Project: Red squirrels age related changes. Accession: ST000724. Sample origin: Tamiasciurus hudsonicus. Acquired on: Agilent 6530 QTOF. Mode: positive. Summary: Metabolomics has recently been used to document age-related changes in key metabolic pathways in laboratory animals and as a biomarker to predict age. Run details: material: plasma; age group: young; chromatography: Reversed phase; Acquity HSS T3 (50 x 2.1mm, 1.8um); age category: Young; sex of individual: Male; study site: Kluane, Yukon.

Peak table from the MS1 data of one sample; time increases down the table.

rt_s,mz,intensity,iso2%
1028,289.143,3.1e3,-
1029,299.201,4.9e3,-
1029,233.152,4.7e3,-
1030,223.167,1.0e4,-
1030,552.337,4.8e3,9
1030,183.174,3.0e3,-
1030,201.185,5.4e3,-
1030,257.172,5.0e3,-
1030,369.205,3.3e3,-
1031,274.275,1.5e4,-
1031,348.274,3.5e3,-
1032,185.103,4.9e3,-
1032,357.204,4.4e3,-
1032,259.097,3.1e3,-
1033,426.247,1.0e4,7
1033,386.254,6.1e3,-
1033,195.138,3.0e3,-
1033,427.251,3.0e3,-
1034,239.162,1.3e4,-
1034,181.159,4.2e3,-
1034,325.200,1.9e4,9
1034,199.170,9.1e3,-
1034,267.196,7.6e3,-
1035,249.186,6.9e3,-
1035,285.207,5.8e3,-
1036,276.200,7.5e3,-
1036,207.136,3.5e3,-
1037,272.259,3.2e3,-
1039,315.196,4.8e3,-
1039,193.123,3.6e3,-
1040,318.301,3.3e3,-
1040,375.214,3.1e3,-
1041,349.201,3.7e3,-
1041,295.223,3.2e3,-
1041,371.188,3.1e3,-
1042,227.162,3.1e3,-
1042,263.163,3.3e3,-
1042,391.210,3.2e3,-
1042,335.193,3.1e3,-
1045,421.219,3.3e3,-
1046,359.220,1.6e4,8
1046,319.225,4.4e3,-
1046,253.143,4.2e3,-
1047,301.214,1.1e4,-
1047,300.200,1.6e4,-
1048,311.187,1.9e4,-
1048,434.258,3.3e3,-
1049,223.168,1.3e4,-
1049,230.248,7.9e3,-
1049,201.184,4.7e3,-
1049,183.174,4.2e3,-
1049,134.565,4.0e3,-
1050,273.104,6.4e3,-
1052,158.055,1.3e4,-
1052,217.085,4.7e3,-
1052,149.060,1.0e4,-
1052,279.056,5.8e3,-
1052,234.589,4.5e3,-
1053,312.222,4.8e3,-
1054,317.211,1.3e4,-
1054,357.205,6.9e3,-
1055,143.960,7.3e3,-
1055,277.180,3.3e3,-
1057,290.268,5.6e3,-
1057,274.274,4.0e3,-
1057,412.268,4.8e3,-
1058,372.275,1.1e4,-
1058,253.216,8.9e3,-
1058,289.235,3.7e3,-
1059,271.227,1.5e4,-
1059,373.273,3.6e3,-
1059,434.257,3.3e3,-
1060,409.165,3.7e3,-
1060,439.212,3.0e3,-
1060,373.204,4.5e3,-
1060,399.219,3.6e3,-
1061,557.237,8.3e3,9
1062,139.966,3.1e3,-
1063,172.170,8.1e3,-
1063,307.189,1.1e4,14
1064,249.183,5.2e3,-
1065,461.253,5.2e3,-
1065,519.258,3.6e3,-
1065,329.213,3.1e3,-
1066,339.183,3.0e3,-
1067,301.283,3.0e3,-
1068,251.165,2.0e4,-
1068,233.154,1.3e4,-
1068,274.092,4.3e3,-
1068,186.087,3.6e3,-
1068,143.995,3.2e3,-
1068,416.249,9.4e3,10
1068,355.190,6.3e3,-
1069,416.246,9.4e3,10
1069,345.205,8.5e3,-
1069,315.198,8.1e3,-
1069,295.193,5.6e3,-
1069,323.222,4.1e3,-
1070,375.215,4.9e3,16
1070,344.280,6.4e3,-
1070,622.338,3.2e3,-
1071,335.222,1.4e4,-
1072,317.211,1.6e4,11
1072,230.248,2.0e4,-
1074,353.231,4.5e3,-
1074,389.221,4.6e3,-
1074,171.137,3.3e3,-
1075,223.133,3.9e3,-
1075,275.166,3.5e3,-
1076,583.217,7.1e3,-
1076,561.234,6.4e3,8
1076,550.315,5.8e3,-
1076,385.203,3.2e3,-
1077,329.211,3.4e3,-
1078,289.216,3.8e3,-
1078,291.158,1.4e4,-
1078,269.176,6.3e3,-
1078,344.227,6.0e3,-
1079,221.152,4.4e3,-
1079,373.202,6.5e3,-
1079,333.206,4.7e3,-
1081,435.289,6.4e3,-
1081,389.229,4.5e3,-
1081,453.299,4.0e3,-
1082,820.831,8.4e3,-
1082,820.580,6.7e3,-
1082,816.332,6.3e3,-
1082,824.571,6.2e3,-
1082,158.998,1.2e4,-
1082,519.330,7.0e3,-
1082,824.820,6.6e3,-
1082,409.259,5.2e3,-
1082,479.336,4.5e3,-
1082,824.323,3.8e3,-
1082,820.332,3.6e3,-
1082,828.565,3.3e3,-
1083,356.280,5.2e3,-
1085,550.315,5.5e3,-
1086,280.189,3.4e3,-
1086,307.191,3.2e3,-
1086,475.287,3.0e3,-
1086,231.135,4.1e3,-
1087,229.091,4.2e3,-
1087,351.215,8.9e3,-
1088,261.185,3.3e3,-
1088,267.159,1.7e4,-
1088,227.165,7.5e3,-
1088,142.967,5.1e3,-
1088,311.219,3.8e3,-
1089,566.355,1.7e4,8
1089,241.180,5.3e3,-
1089,129.128,3.3e3,-
1090,309.205,1.9e4,-
1090,269.211,4.8e3,-
1091,186.984,3.3e3,-
1094,648.149,1.7e4,15
1094,167.013,6.4e3,-
1094,295.198,4.1e3,-
1095,954.725,6.4e3,-
1095,297.186,1.5e4,-
1095,355.190,1.1e4,-
1095,954.923,6.9e3,-
1095,955.123,4.9e3,-
1095,955.324,3.4e3,-
1095,795.769,3.4e3,-
1096,225.147,6.0e3,-
1096,954.525,4.3e3,-
1097,359.220,9.4e3,-
1097,343.225,5.9e3,-
1098,341.119,1.1e4,-
1098,363.101,8.5e3,-
1098,289.215,5.5e3,-
1098,207.603,3.1e3,-
1098,335.223,1.3e4,-
1098,96.962,3.6e3,-
1099,149.060,5.4e3,-
1099,271.207,3.7e3,-
1100,317.212,1.5e4,-
1100,289.143,8.4e3,-
1100,235.135,8.2e3,-
1101,319.228,1.9e4,-
1101,421.193,6.0e3,-
1101,111.117,5.9e3,-
1101,199.170,5.8e3,30
1101,473.210,5.0e3,-
1101,173.132,3.2e3,-
1101,418.263,1.3e4,11
1101,255.211,5.3e3,-
1101,463.206,4.1e3,-
1101,199.605,3.8e3,-
1102,353.229,5.0e3,-
1102,497.347,3.1e3,-
1102,519.330,3.8e3,-
1103,952.405,1.2e4,-
1103,373.206,3.4e3,-
1103,349.200,9.5e3,-
1104,700.132,5.0e3,21
1104,651.146,1.6e4,46
1105,348.081,4.5e3,-
1105,682.170,4.3e3,-
1105,638.160,4.2e3,-
1106,183.139,7.9e3,-
1106,273.147,4.5e3,-
1106,934.396,4.4e3,43
1106,950.396,3.0e3,-
1107,669.180,9.0e3,43
1107,585.211,3.3e3,-
1107,283.204,6.0e3,-
1109,483.278,3.2e3,-
1109,569.213,1.2e4,-
1109,572.229,5.6e3,-
1109,279.230,3.0e3,-
1110,560.264,1.1e4,-
1110,550.312,6.4e3,13
1110,633.258,4.1e3,-
1110,806.917,3.3e3,-
1110,557.255,3.2e3,-
1110,570.218,1.8e4,-
1110,295.226,4.2e3,-
1110,535.773,3.8e3,-
1111,535.297,6.5e3,-
1111,269.130,4.3e3,-
1112,477.300,9.5e3,-
1112,337.235,3.3e3,-
1113,317.212,1.8e4,-
1113,352.247,5.1e3,-
1113,691.419,1.2e4,18
1113,201.164,8.0e3,-
1113,271.206,7.0e3,-
1113,585.231,6.4e3,-
1113,331.229,5.9e3,-
1113,285.104,4.9e3,-
1113,297.207,4.5e3,-
1113,387.219,4.3e3,-
1113,371.222,3.9e3,-
1113,254.086,3.6e3,-
1113,334.237,3.3e3,-
1113,380.280,3.2e3,-
1114,793.415,6.1e3,19
1114,353.234,4.2e3,-
1114,974.487,4.2e3,46
1114,435.200,3.5e3,-
1114,488.302,3.1e3,-
1115,419.211,1.5e4,-
1115,771.410,1.5e4,17
1115,401.198,1.1e4,-
1115,990.456,9.2e3,25
1115,119.086,3.6e3,-
1115,475.171,7.7e3,-
1115,491.138,7.4e3,-
1115,818.505,6.9e3,-
1115,873.406,6.3e3,21
1116,716.420,9.1e3,18
1116,851.399,7.0e3,-
1116,435.284,5.4e3,-
1116,386.291,3.5e3,-
1116,996.471,3.2e3,-
1116,418.264,1.4e4,-
1116,521.172,6.0e3,-
1116,213.185,5.6e3,-
1116,446.255,4.2e3,-
1116,550.316,3.8e3,-
1116,285.194,3.2e3,-
1117,253.179,5.1e3,-
1117,269.134,3.9e3,-
1119,359.219,6.0e3,-
1119,355.243,3.3e3,-
1119,330.264,3.0e3,-
1120,301.217,1.7e4,-
1120,353.231,7.1e3,-
1120,319.227,6.9e3,-
1121,199.170,9.3e3,-
1121,181.158,5.5e3,-
1121,456.332,5.3e3,-
1121,239.163,7.1e3,-
1121,297.239,3.4e3,-
1122,337.234,8.7e3,-
1122,279.230,4.7e3,-
1122,272.223,4.0e3,-
1122,294.206,4.7e3,-
1124,343.225,8.5e3,-
1124,128.988,6.5e3,-
1127,237.153,1.1e4,-
1127,277.186,5.1e3,-
1127,265.181,3.8e3,-
1127,155.142,3.6e3,-
1127,277.183,6.0e3,-
1127,265.178,3.5e3,-
1128,418.264,9.3e3,-
1128,419.258,3.1e3,-
1129,345.075,6.9e3,-
1129,323.092,7.6e3,-
1130,373.213,3.2e3,-
1130,296.223,3.1e3,-
1130,435.284,5.3e3,-
1131,373.204,3.1e3,-
1131,351.215,1.2e4,-
1132,435.198,4.2e3,-
1132,311.220,4.2e3,-
1132,375.214,3.6e3,-
1132,367.246,9.5e3,-
1133,352.246,9.9e3,-
1133,479.301,3.9e3,-
1134,359.217,3.2e3,-
1134,317.212,1.2e4,-
1134,271.206,5.0e3,14
1135,358.294,8.5e3,-
1136,139.966,3.1e3,-
1136,330.261,3.0e3,-
1137,123.004,3.0e3,-
1139,110.009,5.4e3,-
1139,318.263,5.1e3,-
1139,355.245,3.7e3,-
1140,309.662,5.4e3,-
1141,602.351,5.5e3,-
1141,404.326,4.0e3,-
1141,191.180,2.0e4,-
1141,209.191,1.3e4,-
1141,223.205,9.4e3,-
1141,135.117,9.0e3,-
1141,244.227,4.0e3,-
1142,153.127,8.3e3,-
1142,311.157,3.1e3,-
1142,373.232,4.8e3,-
1142,253.181,3.7e3,-
1143,352.248,5.8e3,-
1143,330.263,3.3e3,-
1144,539.227,4.8e3,-
1144,336.226,3.9e3,-
1144,375.249,3.3e3,-
1144,517.245,1.1e4,-
1145,519.329,1.1e4,9
1145,461.326,3.5e3,-
1145,480.338,3.5e3,-
1146,265.179,7.5e3,-
1147,317.213,1.7e4,-
1147,355.242,4.7e3,-
1147,395.207,3.9e3,-
1148,328.233,3.4e3,-
1149,321.238,3.4e3,-
1150,343.226,1.4e4,9
1150,126.978,8.9e3,-
1150,370.296,4.9e3,-
1150,303.232,4.0e3,-
1150,261.182,3.1e3,-
1151,316.320,3.8e3,-
1151,243.136,1.2e4,-
1152,221.154,3.8e3,-
1152,343.294,1.7e4,-
1152,408.311,5.4e3,-
1152,301.192,4.4e3,-
1153,140.993,3.2e3,-
1153,359.217,3.9e3,-
1154,318.215,4.3e3,-
1154,691.417,3.8e3,19
1155,299.201,4.6e3,-
1155,369.205,3.7e3,-
1156,313.237,4.7e3,-
1156,353.230,1.5e4,-
1156,295.225,7.2e3,-
1156,244.227,4.1e3,-
1157,191.180,1.5e4,-
1157,209.190,9.8e3,-
1157,153.127,6.8e3,-
1157,223.205,6.6e3,-
1157,135.117,6.1e3,-
1157,277.215,3.9e3,-
1158,395.206,8.5e3,-
1158,373.228,3.4e3,-
1158,387.216,3.5e3,-
1158,319.224,3.3e3,-
1159,359.220,4.3e3,-
1159,513.339,4.3e3,-
1161,233.190,7.1e3,-
1161,265.179,3.1e3,-
1162,281.175,8.8e3,-
1162,299.167,6.5e3,-
1162,241.182,3.2e3,-
1164,606.343,4.5e3,14
1165,458.219,7.2e3,-
1165,477.188,6.2e3,-
1165,313.093,1.0e4,-
1165,492.147,6.4e3,-
1165,483.199,5.4e3,-
1165,458.708,4.4e3,-
1165,495.182,4.0e3,-
1165,297.239,3.5e3,-
1165,265.184,3.4e3,-
1166,523.187,1.3e4,9
1166,403.215,1.1e4,-
1166,493.153,1.1e4,-
1166,421.224,9.8e3,-
1166,899.440,9.4e3,21
1166,421.318,3.8e3,-
1166,404.217,3.3e3,-
1166,279.231,3.6e3,-
1166,297.243,3.4e3,-
1167,311.219,3.2e3,-
1168,339.198,4.5e3,-
1168,363.251,6.0e3,-
